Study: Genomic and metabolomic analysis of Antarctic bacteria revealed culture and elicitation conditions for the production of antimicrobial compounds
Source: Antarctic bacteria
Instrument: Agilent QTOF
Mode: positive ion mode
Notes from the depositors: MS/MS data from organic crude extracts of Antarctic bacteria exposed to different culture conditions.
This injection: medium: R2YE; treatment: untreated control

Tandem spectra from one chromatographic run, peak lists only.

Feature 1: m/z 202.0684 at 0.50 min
88.088 / 3, 97.032 / 5, 108.049 / 7, 161.991 / 3, 173.864 / 2, 174.084 / 3, 176.969 / 2, 202.070 / 100

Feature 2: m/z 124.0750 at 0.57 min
54.030 / 20, 55.051 / 3, 55.934 / 4, 56.047 / 17, 70.023 / 6, 70.062 / 14, 77.035 / 18, 78.030 / 5, 79.040 / 14, 80.049 / 21, 81.054 / 16, 82.047 / 1, 83.071 / 5, 84.042 / 19, 87.002 / 10, 96.001 / 9, 96.023 / 1, 96.037 / 2, 96.079 / 20, 96.931 / 7, 97.081 / 10, 109.048 / 4, 110.020 / 5, 124.073 / 100

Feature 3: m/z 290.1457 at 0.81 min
85.969 / 3, 98.971 / 5, 113.016 / 21, 121.101 / 12, 124.084 / 6, 128.071 / 11, 132.025 / 3, 144.933 / 7, 146.058 / 7, 149.059 / 11, 149.079 / 12, 150.091 / 12, 152.062 / 4, 182.023 / 6, 188.078 / 10, 189.966 / 7, 190.121 / 4, 198.021 / 11, 204.099 / 10, 206.115 / 9, 220.126 / 3, 222.076 / 10, 222.116 / 3, 240.154 / 5, 242.087 / 4, 244.027 / 3, 245.028 / 6, 273.136 / 5, 275.135 / 17, 290.146 / 100

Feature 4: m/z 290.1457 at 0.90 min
128.894 / 56, 204.124 / 32, 218.104 / 100, 245.048 / 36, 274.058 / 95, 285.107 / 56

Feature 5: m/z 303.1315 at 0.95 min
61.045 / 13, 81.063 / 9, 115.038 / 4, 115.064 / 5, 195.112 / 7, 221.132 / 5, 244.120 / 10, 259.167 / 6, 285.145 / 100, 286.148 / 15, 287.165 / 5, 288.108 / 4, 288.139 / 3, 290.089 / 4

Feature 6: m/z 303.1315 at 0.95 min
104.068 / 5, 182.108 / 9, 195.115 / 70, 196.117 / 17, 203.122 / 5, 207.114 / 27, 217.123 / 5, 221.130 / 3, 226.127 / 4, 237.093 / 4, 245.119 / 4, 249.120 / 5, 255.136 / 4, 262.126 / 4, 267.134 / 6, 267.166 / 3, 275.193 / 4, 285.095 / 4, 285.144 / 100, 286.145 / 17

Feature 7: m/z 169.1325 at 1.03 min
70.057 / 38, 72.072 / 16, 83.075 / 26, 85.056 / 42, 110.994 / 26, 124.105 / 100, 141.127 / 62, 142.140 / 38, 144.069 / 23

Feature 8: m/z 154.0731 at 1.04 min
57.014 / 13, 59.071 / 4, 67.007 / 4, 68.042 / 14, 70.057 / 16, 71.057 / 5, 72.038 / 4, 77.029 / 10, 78.025 / 6, 85.001 / 14, 97.995 / 5, 101.029 / 14, 102.031 / 4, 110.074 / 7, 110.088 / 8, 111.091 / 5, 113.033 / 6, 124.044 / 4, 126.034 / 20, 127.044 / 100, 128.041 / 23, 129.046 / 16, 129.060 / 12, 152.040 / 3

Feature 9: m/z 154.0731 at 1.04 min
51.016 / 16, 70.056 / 17, 75.014 / 13, 76.025 / 7, 77.031 / 100, 98.003 / 8, 101.029 / 8, 102.042 / 6, 105.036 / 3, 115.027 / 5, 125.031 / 5, 126.038 / 17, 127.044 / 26, 128.047 / 14, 130.044 / 6, 152.037 / 4

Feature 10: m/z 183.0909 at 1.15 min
67.036 / 1, 70.062 / 24, 94.060 / 3, 97.060 / 4, 110.057 / 3, 138.122 / 18, 139.127 / 3, 147.997 / 4, 155.148 / 9, 156.154 / 1, 157.065 / 2, 157.151 / 3, 183.088 / 100

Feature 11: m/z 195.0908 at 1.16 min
115.048 / 100, 123.088 / 65, 125.056 / 14, 149.053 / 7, 152.150 / 61, 153.084 / 51, 155.071 / 71, 167.111 / 38, 168.072 / 77, 177.105 / 77, 179.113 / 73

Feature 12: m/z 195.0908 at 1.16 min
69.064 / 41, 81.043 / 35, 84.040 / 19, 95.046 / 37, 105.062 / 27, 109.097 / 52, 122.055 / 69, 124.096 / 22, 125.996 / 100, 149.105 / 62, 150.105 / 59, 154.060 / 31, 155.059 / 19, 160.066 / 48, 168.073 / 12, 169.093 / 59, 170.088 / 32, 178.067 / 22

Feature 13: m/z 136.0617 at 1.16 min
53.035 / 18, 55.036 / 45, 55.051 / 38, 55.930 / 9, 56.045 / 24, 67.037 / 32, 67.048 / 54, 70.062 / 29, 78.028 / 39, 79.052 / 47, 80.052 / 8, 81.043 / 22, 82.057 / 15, 83.066 / 9, 91.050 / 27, 92.048 / 34, 93.984 / 8, 94.036 / 42, 94.062 / 87, 95.066 / 14, 106.025 / 14, 107.027 / 7, 108.039 / 26, 108.075 / 15, 109.083 / 100, 110.051 / 8, 110.091 / 15, 119.030 / 83, 119.105 / 6, 120.032 / 52

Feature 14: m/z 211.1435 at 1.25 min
69.034 / 3, 70.065 / 21, 86.098 / 16, 114.089 / 4, 193.130 / 4, 195.124 / 4, 211.146 / 100

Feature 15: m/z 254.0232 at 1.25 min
57.033 / 6, 110.076 / 3, 125.105 / 2, 126.089 / 3, 140.068 / 27, 148.103 / 3, 154.108 / 2, 164.867 / 2, 165.138 / 2, 168.135 / 2, 177.134 / 8, 208.128 / 7, 209.156 / 6, 210.007 / 5, 219.141 / 3, 222.891 / 2, 227.177 / 3, 229.082 / 2, 237.136 / 5, 237.161 / 5, 240.145 / 4, 254.026 / 100

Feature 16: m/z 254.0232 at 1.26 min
72.044 / 44, 80.992 / 23, 85.027 / 22, 87.058 / 32, 92.047 / 58, 96.074 / 49, 126.995 / 33, 133.078 / 6, 140.069 / 100, 149.106 / 12, 160.102 / 24, 164.867 / 42, 165.044 / 6, 165.137 / 9, 166.142 / 43, 177.141 / 65, 178.150 / 92, 185.107 / 22, 186.099 / 40, 188.980 / 14, 191.155 / 56, 195.114 / 52, 196.112 / 24, 209.104 / 16, 213.119 / 28, 215.114 / 8, 219.152 / 41, 220.143 / 40, 223.083 / 23, 226.119 / 18, 229.091 / 23, 237.157 / 31, 238.065 / 18, 239.075 / 29, 240.039 / 10, 240.148 / 48

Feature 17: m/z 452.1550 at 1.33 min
71.047 / 1, 98.059 / 1, 134.076 / 1, 190.148 / 1, 191.110 / 1, 224.064 / 2, 275.087 / 2, 276.074 / 7, 277.076 / 1, 279.117 / 2, 294.085 / 1, 294.102 / 3, 298.052 / 2, 300.061 / 1, 300.983 / 3, 319.083 / 24, 320.080 / 7, 323.086 / 3, 367.104 / 1, 394.115 / 1, 409.147 / 3, 411.042 / 2, 452.156 / 100

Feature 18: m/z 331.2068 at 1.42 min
58.064 / 8, 81.032 / 15, 121.070 / 5, 127.028 / 8, 137.075 / 7, 138.052 / 8, 138.092 / 8, 171.089 / 8, 175.097 / 6, 183.102 / 6, 186.056 / 6, 190.975 / 6, 201.072 / 5, 213.043 / 5, 216.107 / 5, 242.154 / 6, 247.124 / 8, 252.054 / 6, 255.133 / 7, 259.093 / 16, 266.174 / 8, 272.124 / 12, 285.160 / 11, 288.078 / 5, 288.113 / 7, 290.051 / 30, 291.062 / 11, 292.101 / 6, 295.122 / 11, 301.033 / 8, 305.187 / 7, 314.130 / 7, 317.054 / 11, 317.072 / 5, 317.219 / 10, 331.205 / 100

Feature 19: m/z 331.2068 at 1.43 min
71.061 / 36, 81.031 / 43, 91.052 / 65, 92.052 / 36, 95.082 / 55, 97.028 / 79, 107.048 / 100, 108.048 / 32, 109.100 / 51, 117.054 / 63, 121.071 / 42, 129.066 / 33, 142.087 / 37, 149.020 / 37, 162.050 / 36, 168.096 / 36, 169.077 / 40, 177.070 / 69, 182.080 / 57, 183.080 / 34, 187.043 / 47, 196.093 / 34, 199.081 / 64, 205.010 / 55, 206.067 / 38, 226.098 / 46, 232.015 / 77, 243.131 / 50, 245.028 / 35, 246.037 / 37, 247.138 / 42, 273.090 / 56, 274.021 / 85, 290.048 / 87, 298.147 / 40, 314.124 / 88

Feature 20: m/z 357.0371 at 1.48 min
74.060 / 1, 99.993 / 1, 110.058 / 8, 127.060 / 1, 152.067 / 5, 184.167 / 2, 186.052 / 3, 210.045 / 4, 210.064 / 2, 230.026 / 4, 243.080 / 6, 248.048 / 2, 262.078 / 4, 270.042 / 1, 271.993 / 1, 272.999 / 1, 291.117 / 3, 299.033 / 3, 316.058 / 1, 318.059 / 1, 328.071 / 1, 331.086 / 2, 339.091 / 2, 339.129 / 1, 340.149 / 3, 340.240 / 2, 341.189 / 1, 342.104 / 2, 357.039 / 100

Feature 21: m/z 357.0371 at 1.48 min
73.026 / 13, 82.067 / 6, 95.044 / 11, 110.060 / 48, 115.024 / 23, 140.108 / 6, 144.082 / 20, 152.067 / 18, 178.117 / 5, 182.112 / 5, 187.087 / 15, 191.118 / 13, 202.081 / 13, 204.092 / 11, 217.093 / 7, 226.086 / 5, 227.984 / 6, 229.100 / 4, 234.163 / 6, 265.172 / 14, 267.113 / 6, 271.996 / 12, 274.152 / 6, 275.083 / 4, 283.078 / 17, 301.105 / 5, 312.125 / 13, 330.110 / 7, 332.022 / 12, 337.000 / 7, 339.130 / 5, 339.168 / 21, 340.162 / 4, 342.067 / 6, 342.128 / 5, 357.040 / 100

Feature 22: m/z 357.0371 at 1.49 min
56.056 / 55, 60.041 / 43, 69.036 / 33, 70.073 / 13, 82.063 / 34, 83.048 / 84, 83.061 / 44, 84.044 / 29, 95.058 / 21, 103.015 / 33, 110.058 / 100, 122.089 / 24, 133.056 / 31, 134.091 / 82, 157.062 / 28, 192.077 / 33, 196.092 / 13, 198.070 / 33, 198.089 / 60, 201.055 / 51, 212.021 / 20, 213.103 / 66, 217.033 / 22, 223.092 / 15, 225.075 / 20, 226.082 / 54, 228.978 / 28, 256.993 / 15, 268.108 / 21, 272.068 / 30, 298.112 / 20, 299.086 / 25, 299.152 / 29, 300.041 / 27, 301.093 / 20, 340.168 / 23

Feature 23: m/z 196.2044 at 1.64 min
55.053 / 7, 105.066 / 5, 116.048 / 4, 128.052 / 4, 144.043 / 9, 172.037 / 97, 173.025 / 5, 196.204 / 100

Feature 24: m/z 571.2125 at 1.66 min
173.963 / 1, 285.088 / 2, 292.251 / 1, 409.163 / 2, 410.148 / 2, 571.208 / 100

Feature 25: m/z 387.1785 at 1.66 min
105.058 / 100, 106.063 / 14, 121.052 / 17, 129.041 / 10, 267.108 / 6

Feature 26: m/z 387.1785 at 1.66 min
69.025 / 9, 79.047 / 4, 93.057 / 5, 105.059 / 100, 106.029 / 5, 106.064 / 4, 121.056 / 24, 129.040 / 10, 150.078 / 4, 153.038 / 6, 249.088 / 4

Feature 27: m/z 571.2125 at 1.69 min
117.087 / 6, 126.051 / 8, 140.070 / 9, 231.142 / 7, 249.166 / 6, 273.092 / 5, 298.121 / 3, 349.271 / 7, 352.111 / 4, 378.088 / 5, 381.079 / 3, 433.213 / 8, 469.161 / 4, 542.009 / 3, 571.215 / 100

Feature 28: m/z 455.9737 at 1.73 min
59.046 / 3, 69.033 / 4, 71.049 / 2, 117.088 / 2, 126.087 / 3, 189.108 / 2, 194.972 / 2, 211.073 / 3, 224.104 / 2, 236.123 / 2, 242.077 / 2, 247.139 / 2, 251.074 / 2, 252.061 / 1, 253.094 / 2, 265.188 / 1, 271.157 / 2, 297.087 / 4, 298.132 / 2, 307.105 / 3, 320.141 / 4, 322.107 / 2, 333.157 / 1, 337.101 / 2, 350.319 / 1, 368.210 / 2, 381.208 / 2, 384.145 / 3, 406.155 / 1, 414.203 / 1, 417.043 / 1, 426.232 / 3, 429.113 / 2, 441.122 / 3, 455.974 / 100

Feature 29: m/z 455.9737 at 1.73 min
55.053 / 94, 89.061 / 41, 96.076 / 36, 105.066 / 38, 113.018 / 22, 123.086 / 69, 159.118 / 65, 161.059 / 29, 169.070 / 42, 185.041 / 45, 187.017 / 34, 188.994 / 36, 194.095 / 50, 202.085 / 71, 203.143 / 60, 214.039 / 32, 219.035 / 19, 238.064 / 34, 241.088 / 23, 242.158 / 27, 248.120 / 43, 253.160 / 100, 259.059 / 45, 261.078 / 63, 278.009 / 49, 281.207 / 57, 308.123 / 26, 313.085 / 21, 313.996 / 24, 324.192 / 44, 330.066 / 19, 338.139 / 32, 344.172 / 23, 356.077 / 35, 370.150 / 46, 425.156 / 34

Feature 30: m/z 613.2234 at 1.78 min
95.085 / 2, 121.062 / 2, 289.097 / 3, 290.099 / 2, 409.160 / 61, 410.160 / 10, 411.159 / 3, 493.171 / 4, 494.162 / 4, 553.212 / 3, 554.202 / 3, 613.225 / 100

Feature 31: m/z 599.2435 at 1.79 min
353.107 / 2, 358.252 / 1, 393.135 / 3, 424.171 / 1, 553.157 / 1, 559.756 / 1, 595.865 / 1, 596.060 / 1, 596.582 / 1, 599.245 / 100

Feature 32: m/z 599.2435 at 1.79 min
83.084 / 3, 122.068 / 2, 153.062 / 3, 172.073 / 9, 228.099 / 7, 243.094 / 5, 298.118 / 2, 303.124 / 8, 312.144 / 4, 317.197 / 4, 332.176 / 7, 361.236 / 2, 414.175 / 3, 422.151 / 6, 437.186 / 32, 437.868 / 1, 438.191 / 10, 438.238 / 4, 439.193 / 9, 464.846 / 1, 466.161 / 2, 528.208 / 3, 599.242 / 100

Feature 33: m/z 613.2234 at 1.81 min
57.032 / 29, 97.026 / 12, 126.118 / 5, 143.045 / 7, 181.082 / 3, 211.180 / 2, 235.240 / 8, 276.090 / 3, 297.897 / 3, 307.134 / 3, 324.056 / 2, 336.168 / 4, 373.957 / 3, 383.128 / 2, 398.037 / 3, 409.159 / 29, 410.160 / 29, 424.049 / 5, 433.140 / 5, 441.202 / 4, 443.121 / 3, 463.163 / 8, 480.216 / 6, 493.180 / 2, 510.721 / 2, 518.423 / 4, 529.188 / 4, 553.197 / 6, 555.208 / 4, 587.236 / 1, 589.175 / 6, 613.224 / 100

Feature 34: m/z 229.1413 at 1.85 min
65.003 / 6, 85.062 / 15, 95.083 / 17, 97.063 / 23, 113.094 / 7, 116.060 / 17, 117.049 / 4, 129.072 / 4, 141.056 / 7, 144.046 / 12, 155.012 / 7, 158.129 / 15, 160.062 / 8, 169.093 / 9, 171.114 / 13, 172.952 / 88, 174.952 / 33, 187.115 / 16, 191.063 / 3, 202.116 / 20, 205.075 / 59, 211.092 / 5, 212.131 / 7, 229.141 / 100

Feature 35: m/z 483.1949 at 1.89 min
140.067 / 9, 173.077 / 8, 251.048 / 22, 285.989 / 6, 303.188 / 9, 322.875 / 5, 333.720 / 4, 353.127 / 12, 354.199 / 5, 372.107 / 12, 438.982 / 2, 450.210 / 5, 451.263 / 1, 452.149 / 4, 465.163 / 6, 481.369 / 2, 483.192 / 100

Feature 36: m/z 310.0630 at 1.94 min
55.049 / 22, 77.035 / 26, 81.040 / 23, 83.987 / 25, 105.032 / 39, 123.116 / 22, 126.053 / 16, 130.052 / 16, 133.003 / 17, 133.023 / 16, 133.054 / 14, 154.044 / 14, 165.028 / 28, 168.071 / 28, 179.054 / 86, 186.047 / 18, 207.049 / 25, 208.054 / 19, 208.067 / 15, 209.042 / 22, 209.088 / 40, 221.085 / 37, 224.030 / 21, 229.012 / 13, 236.054 / 54, 237.059 / 16, 240.006 / 26, 242.024 / 73, 248.076 / 14, 249.084 / 29, 270.035 / 16, 276.067 / 26, 277.082 / 100, 278.085 / 20, 279.085 / 21, 308.041 / 13

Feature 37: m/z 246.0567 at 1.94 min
57.066 / 11, 132.085 / 8, 134.098 / 11, 137.056 / 6, 137.089 / 11, 156.077 / 4, 157.012 / 9, 164.066 / 100, 165.081 / 21, 173.096 / 4, 174.044 / 10, 174.089 / 7, 181.038 / 11, 187.093 / 7, 246.053 / 100

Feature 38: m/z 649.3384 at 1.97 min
199.040 / 1, 252.169 / 2, 343.209 / 2, 487.274 / 13, 487.835 / 2, 488.272 / 21, 488.363 / 2, 490.206 / 1, 557.286 / 1, 645.694 / 1, 649.331 / 100

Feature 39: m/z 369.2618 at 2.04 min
53.035 / 4, 55.051 / 9, 57.066 / 22, 67.049 / 9, 69.031 / 32, 69.067 / 19, 70.040 / 4, 71.047 / 4, 71.082 / 25, 81.031 / 88, 81.066 / 21, 82.035 / 8, 83.083 / 26, 84.083 / 5, 85.025 / 18, 85.098 / 18, 89.056 / 6, 95.082 / 41, 96.086 / 5, 97.027 / 11, 97.098 / 33, 99.040 / 24, 109.026 / 100, 109.096 / 31, 110.029 / 14, 111.115 / 13, 123.112 / 19, 125.128 / 17, 127.035 / 14, 128.033 / 7, 129.066 / 4, 137.127 / 14, 151.144 / 6, 207.212 / 6, 243.226 / 4, 369.261 / 49

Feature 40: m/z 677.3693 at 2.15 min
59.062 / 1, 203.050 / 1, 306.075 / 1, 421.123 / 2, 515.317 / 9, 515.822 / 1, 516.321 / 11, 517.324 / 2, 585.325 / 2, 586.308 / 1, 587.326 / 1, 674.296 / 1, 674.596 / 1, 677.375 / 100
